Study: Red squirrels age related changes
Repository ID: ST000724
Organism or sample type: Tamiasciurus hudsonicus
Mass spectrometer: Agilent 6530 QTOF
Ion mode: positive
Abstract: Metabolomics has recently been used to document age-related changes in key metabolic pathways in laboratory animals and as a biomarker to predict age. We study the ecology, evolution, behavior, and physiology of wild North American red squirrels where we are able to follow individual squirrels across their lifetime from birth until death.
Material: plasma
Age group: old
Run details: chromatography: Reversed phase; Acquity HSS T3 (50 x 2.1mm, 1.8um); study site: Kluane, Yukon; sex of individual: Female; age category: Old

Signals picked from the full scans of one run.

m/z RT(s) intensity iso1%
337.168 1517 6.5e3 -
827.572 1517 4.3e3 85
758.595 1518 1.2e4 49
816.608 1518 5.0e3 -
800.070 1518 3.9e3 -
819.079 1518 7.0e3 -
821.595 1519 8.5e3 -
406.777 1519 7.9e3 55
429.373 1519 7.5e3 36
780.572 1519 4.2e3 58
802.595 1519 3.3e3 -
822.085 1519 6.0e3 49
532.377 1519 4.9e3 33
645.310 1520 3.6e3 50
792.586 1521 1.6e4 55
404.780 1521 3.5e3 60
840.588 1521 1.4e4 55
782.586 1521 6.3e3 -
369.352 1521 6.2e3 37
685.554 1522 1.2e4 50
965.703 1522 3.7e3 55
907.770 1522 3.6e3 61
728.560 1522 1.7e4 49
846.598 1522 1.5e4 53
750.544 1522 7.8e3 57
669.559 1522 5.4e3 46
174.958 1522 5.1e3 -
776.566 1523 1.9e4 53
663.499 1523 5.2e3 43
799.571 1523 5.1e3 -
848.611 1523 1.0e4 54
392.779 1523 6.2e3 46
870.592 1523 4.3e3 70
807.579 1524 3.7e3 -
426.787 1525 6.4e3 -
435.273 1525 3.8e3 -
805.095 1525 5.4e3 91
841.578 1525 4.5e3 -
399.296 1526 7.4e3 52
843.586 1527 4.4e3 110
437.784 1527 5.4e3 54
447.281 1527 3.5e3 75
833.091 1527 3.4e3 -
433.771 1527 3.4e3 -
434.772 1528 6.5e3 46
426.286 1529 1.8e4 12
816.600 1529 1.1e4 50
831.586 1529 1.1e4 111
841.078 1529 5.0e3 58
363.182 1530 4.9e3 25
599.505 1530 5.4e3 57
617.515 1531 7.2e3 -
639.496 1531 2.0e4 46
775.554 1532 4.0e3 -
663.456 1532 1.0e4 52
806.579 1532 5.3e3 67
846.598 1533 2.0e4 56
685.437 1533 1.3e4 50
400.776 1533 8.4e3 50
821.620 1533 7.2e3 -
736.544 1533 4.1e3 49
771.600 1534 1.0e4 -
400.779 1534 8.0e3 53
792.585 1534 7.0e3 66
781.604 1534 4.0e3 -
778.576 1535 1.3e4 51
835.082 1535 3.9e3 -
828.592 1535 5.1e3 58
419.786 1536 1.9e4 50
520.377 1536 4.5e3 35
774.613 1536 4.5e3 -
820.086 1536 3.3e3 -
750.541 1536 1.1e4 49
337.168 1536 3.4e3 -
758.577 1537 7.2e3 -
633.311 1537 6.7e3 40
884.599 1537 4.7e3 54
829.090 1537 3.9e3 75
780.564 1537 5.3e3 -
862.627 1538 7.8e3 56
842.601 1538 4.7e3 -
880.559 1538 4.1e3 56
671.572 1538 3.9e3 41
807.609 1538 3.6e3 -
176.953 1538 3.4e3 -
685.553 1539 1.8e4 47
127.957 1539 8.0e3 -
669.559 1539 5.7e3 45
174.958 1539 4.8e3 -
844.614 1539 3.7e3 65
901.723 1539 3.5e3 -
860.613 1539 1.6e4 58
839.635 1539 1.5e4 46
369.352 1539 6.5e3 -
907.770 1539 4.6e3 64
851.698 1539 3.7e3 -
634.543 1540 6.5e3 55
417.788 1540 6.5e3 49
599.503 1540 5.8e3 43
617.514 1540 5.3e3 48
605.314 1540 4.0e3 40
426.780 1540 3.5e3 -
339.288 1541 4.0e3 -
806.585 1541 3.5e3 -
812.091 1541 5.6e3 -
776.561 1542 7.2e3 49
754.575 1542 2.1e4 49
785.652 1542 1.8e4 -
872.573 1542 3.8e3 65
506.361 1543 1.7e4 -
421.773 1543 4.7e3 30
792.624 1543 4.4e3 -
811.092 1543 1.5e4 -
816.577 1543 8.1e3 77
339.183 1544 8.8e3 22
809.089 1544 5.8e3 -
807.593 1544 2.0e4 104
507.365 1544 4.9e3 -
817.076 1545 8.1e3 78
799.601 1545 6.8e3 92
435.786 1545 3.5e3 39
746.572 1546 1.9e4 47
414.786 1546 8.1e3 32
435.284 1547 5.2e3 -
405.791 1547 5.2e3 56
768.553 1547 6.7e3 49
384.764 1548 3.3e3 56
752.557 1548 1.3e4 45
929.546 1549 3.4e3 77
425.311 1550 7.0e3 63
785.621 1551 3.9e3 -
666.515 1551 1.6e4 32
786.606 1551 1.5e4 -
822.627 1551 1.2e4 -
689.515 1551 1.0e4 47
761.646 1551 7.3e3 52
182.971 1551 5.3e3 -
784.593 1551 5.0e3 -
783.619 1551 4.2e3 -
823.619 1552 8.0e3 -
844.617 1552 5.8e3 57
868.562 1552 5.5e3 56
639.496 1552 4.2e3 47
660.555 1552 3.5e3 56
847.678 1552 3.3e3 -
776.610 1553 6.5e3 -
965.708 1553 5.1e3 61
802.598 1553 4.2e3 65
806.588 1553 3.6e3 -
929.726 1553 3.2e3 -
145.955 1553 1.7e4 11
780.581 1553 8.0e3 54
862.625 1553 5.2e3 63
965.702 1553 4.8e3 64
295.226 1553 4.1e3 24
884.611 1553 3.7e3 -
820.620 1554 1.1e4 -
842.606 1554 5.9e3 60
182.970 1554 5.9e3 -
760.609 1554 5.5e3 -
806.576 1554 3.4e3 -
173.961 1555 7.0e3 -
687.560 1555 4.3e3 50
961.688 1555 4.3e3 -
963.699 1555 3.7e3 69
798.628 1555 9.9e3 -
831.692 1555 4.3e3 -
920.740 1555 3.8e3 -
935.737 1556 7.1e3 68
138.972 1556 4.1e3 -
778.578 1556 4.0e3 -
847.689 1556 3.8e3 -
795.633 1556 1.9e4 -
834.612 1556 5.9e3 -
819.615 1556 3.8e3 -
929.740 1556 3.6e3 -
406.303 1556 3.6e3 56
818.622 1557 7.7e3 -
850.639 1557 5.2e3 -
826.633 1557 1.7e4 -
610.541 1557 5.8e3 40
575.506 1558 6.5e3 44
813.625 1558 5.0e3 -
827.636 1559 1.0e4 38
833.614 1559 4.7e3 -
848.627 1559 1.3e4 56
794.587 1560 3.4e3 -
426.793 1560 1.8e4 54
619.295 1560 1.1e4 46
427.795 1560 3.2e3 -
904.598 1561 3.2e3 62
776.615 1562 9.5e3 50
438.793 1562 3.7e3 55
896.576 1562 3.4e3 -
967.721 1563 7.0e3 71
784.583 1563 3.3e3 -
945.687 1564 5.1e3 72
801.663 1564 3.3e3 -
665.512 1565 1.5e4 -
99.969 1565 1.4e4 -
821.639 1565 1.0e4 -
798.629 1566 9.6e3 -
186.981 1566 1.5e4 -
141.959 1566 1.2e4 -
894.575 1566 6.4e3 61
844.617 1566 3.3e3 64
647.326 1567 8.2e3 42
822.638 1567 7.7e3 -
825.621 1567 5.4e3 -
142.990 1567 5.0e3 -
648.324 1567 3.7e3 -
955.563 1567 3.6e3 77
806.641 1569 7.2e3 66
886.631 1570 3.6e3 65
780.583 1570 4.5e3 70
847.700 1570 3.6e3 -
823.622 1571 6.5e3 -
864.650 1571 9.3e3 56
143.031 1571 3.3e3 -
616.566 1572 2.0e4 42
798.638 1572 1.8e4 -
949.715 1572 7.3e3 -
946.703 1572 3.6e3 -
594.584 1572 1.6e4 43
951.728 1572 1.3e4 63
576.573 1572 1.0e4 46
758.573 1572 4.9e3 -
619.532 1573 1.3e4 42
756.590 1573 8.5e3 59
329.243 1573 8.3e3 46
699.476 1573 4.6e3 64
650.574 1573 4.3e3 52
337.274 1573 3.5e3 -
664.590 1573 1.1e4 49
947.701 1573 8.7e3 65
714.456 1573 4.3e3 -
657.488 1573 3.4e3 51
339.290 1573 3.2e3 37
772.619 1574 1.1e4 55
703.494 1574 3.4e3 -
748.624 1574 2.3e4 50
569.371 1574 1.2e4 38
691.529 1574 1.1e4 49
771.596 1574 4.4e3 -
101.965 1575 5.8e3 -
770.603 1575 5.7e3 -
794.603 1575 3.7e3 63
799.665 1575 2.3e4 52
847.714 1575 3.2e3 -
854.726 1576 6.7e3 -
851.711 1576 2.3e4 -
909.772 1576 4.3e3 57
824.621 1577 1.6e4 59
730.576 1577 9.1e3 50
653.484 1577 8.3e3 39
719.560 1577 4.4e3 56
752.560 1577 3.4e3 68
176.953 1577 4.7e3 -
862.632 1578 6.2e3 65
832.668 1578 4.7e3 -
813.665 1578 4.4e3 -
846.746 1578 4.1e3 -
963.711 1578 3.3e3 61
140.995 1578 1.2e4 -
841.652 1578 1.0e4 39
169.984 1578 6.1e3 -
853.723 1579 1.4e4 -
838.689 1579 5.9e3 -
896.763 1579 4.7e3 -
852.713 1579 1.4e4 -
174.958 1579 7.4e3 -
943.718 1579 3.7e3 -
923.754 1579 3.5e3 -
879.734 1579 3.4e3 70
840.650 1580 1.8e4 -
894.731 1580 1.5e4 37
907.772 1580 1.3e4 64
670.563 1580 9.1e3 -
900.709 1580 7.6e3 -
929.745 1580 6.9e3 -
696.579 1580 6.7e3 30
950.721 1580 5.0e3 -
927.740 1580 4.2e3 -
924.778 1580 3.4e3 -
369.352 1580 1.4e4 -
920.753 1580 1.2e4 -
919.737 1580 1.0e4 -
672.578 1580 6.5e3 40
167.011 1580 6.3e3 -
159.983 1580 5.9e3 -
882.755 1580 3.5e3 -
637.647 1582 1.1e4 -
174.970 1582 7.9e3 -
909.020 1582 7.7e3 -
685.727 1582 7.1e3 -
810.818 1582 6.4e3 65
952.999 1582 5.5e3 -
862.862 1582 3.6e3 -
967.990 1582 3.2e3 -
669.724 1582 1.9e4 50
369.420 1582 1.5e4 31
853.951 1582 1.4e4 51
900.951 1582 8.8e3 -
924.006 1582 3.5e3 -
786.810 1583 1.3e4 -
837.912 1583 1.0e4 57
949.978 1583 7.0e3 56
629.665 1583 6.0e3 38
823.828 1583 5.6e3 -
636.709 1583 4.2e3 -
789.825 1583 3.9e3 -
826.879 1583 3.6e3 -
813.869 1583 3.3e3 -
908.016 1583 1.3e4 -
176.966 1583 5.1e3 -
812.831 1583 4.8e3 -
945.948 1583 4.4e3 -
798.841 1583 4.4e3 -
758.768 1583 4.0e3 -
155.011 1583 4.0e3 -
497.388 1583 3.5e3 -
671.738 1584 1.6e4 48
141.000 1584 1.2e4 -
173.975 1584 6.7e3 -
159.992 1584 6.3e3 -
142.995 1584 5.5e3 -
601.662 1584 4.7e3 -
597.629 1584 3.6e3 51
936.006 1584 3.5e3 -
695.748 1585 1.3e4 55
919.986 1585 1.3e4 -
169.995 1585 6.8e3 -
881.992 1585 6.6e3 61
825.874 1585 6.6e3 -
182.984 1585 6.1e3 -
927.994 1585 4.7e3 69
965.982 1585 4.5e3 -
950.982 1585 4.0e3 -
921.006 1585 1.4e4 -
922.261 1585 7.0e3 -
910.018 1585 4.4e3 -
925.033 1585 3.5e3 -
929.995 1586 7.7e3 65
167.022 1586 6.1e3 -
897.006 1586 5.0e3 -
133.931 1586 4.4e3 -
963.968 1586 6.1e3 -
947.961 1586 6.1e3 -
871.981 1586 4.6e3 51
870.982 1586 4.5e3 -
138.976 1586 3.5e3 -
895.731 1588 5.1e3 -
952.739 1588 4.3e3 70
719.560 1588 4.5e3 51
825.635 1589 7.8e3 -
824.640 1589 5.8e3 -
796.621 1589 1.2e4 53
649.451 1590 1.9e4 38
429.320 1590 1.3e4 23
413.312 1590 1.1e4 58
693.480 1590 1.1e4 38
882.593 1590 6.0e3 -
551.357 1590 1.4e4 34
595.383 1590 1.3e4 42
639.409 1590 1.1e4 37
507.331 1590 1.1e4 27
683.438 1590 6.9e3 44
862.631 1590 5.7e3 67
463.302 1590 4.9e3 -
581.367 1590 4.5e3 28
537.341 1590 4.1e3 38
754.573 1590 3.8e3 54
943.993 1591 4.8e3 -
727.462 1591 3.9e3 43
591.496 1591 3.7e3 48
867.621 1591 3.7e3 71
597.488 1591 3.4e3 47
732.592 1591 1.0e4 53
883.595 1591 4.6e3 44
737.526 1591 4.4e3 -
943.987 1592 4.1e3 -
825.626 1592 8.6e3 59
497.281 1593 3.2e3 -
878.699 1593 3.2e3 -
629.516 1593 4.5e3 50
928.730 1593 3.6e3 -
143.033 1594 1.4e4 -
959.966 1594 4.7e3 29
138.972 1594 4.1e3 -
642.529 1594 3.9e3 -
838.687 1594 3.7e3 -
840.650 1595 9.1e3 57
909.599 1598 6.2e3 54
98.962 1598 3.6e3 -
435.307 1598 4.7e3 59
426.320 1599 1.6e4 53
908.608 1599 8.2e3 -
691.532 1599 6.2e3 -
895.701 1599 4.1e3 -
852.701 1602 6.9e3 -
